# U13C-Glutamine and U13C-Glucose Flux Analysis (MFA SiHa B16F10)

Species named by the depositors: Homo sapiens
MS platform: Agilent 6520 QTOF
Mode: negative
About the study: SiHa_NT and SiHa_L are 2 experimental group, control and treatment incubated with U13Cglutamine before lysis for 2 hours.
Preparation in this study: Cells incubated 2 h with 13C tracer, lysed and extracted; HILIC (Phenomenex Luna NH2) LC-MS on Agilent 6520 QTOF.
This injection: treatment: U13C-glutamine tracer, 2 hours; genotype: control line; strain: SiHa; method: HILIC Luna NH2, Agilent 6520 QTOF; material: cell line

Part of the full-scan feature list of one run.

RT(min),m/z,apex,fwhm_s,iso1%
5.19,203.082,1.1e5,42,13
5.19,129.056,1.1e4,50,-
5.19,421.174,9.5e3,58,-
5.19,356.131,3.7e3,41,-
5.20,376.144,5.2e3,50,-
5.20,143.107,3.5e3,61,-
5.22,165.074,3.9e4,51,-
5.22,383.145,3.7e4,44,-
5.22,171.103,9.0e3,57,-
5.24,498.288,6.7e3,32,-
5.24,351.037,3.8e3,38,-
5.25,317.121,4.3e3,143,-
5.27,889.578,1.3e4,36,-
5.30,863.565,3.0e4,28,51
5.30,328.108,2.8e4,64,-
5.32,460.185,9.2e3,45,-
5.32,384.149,8.2e3,44,-
5.32,890.582,6.0e3,30,37
5.35,148.043,5.5e4,65,-
5.35,722.512,1.1e4,38,44
5.35,88.041,6.3e3,132,-
5.35,399.114,4.1e3,43,-
5.37,329.112,4.6e3,60,-
5.39,387.167,6.8e3,63,23
5.55,248.972,5.5e3,223,-
5.55,842.590,3.5e3,76,-
5.60,239.076,4.3e4,77,11
5.64,359.119,8.3e3,48,-
5.65,748.528,8.9e3,48,50
5.70,114.056,4.9e3,68,-
5.75,239.023,4.3e3,62,-
5.80,221.012,9.3e3,65,15
5.82,201.037,4.4e3,40,-
5.85,61.989,4.7e3,60,-
5.85,268.103,4.4e3,42,15
5.94,776.576,3.4e3,62,54
5.95,804.576,3.5e3,50,53
6.34,136.936,3.7e3,142,-
6.44,352.083,5.5e3,74,21
6.47,172.957,2.1e4,151,-
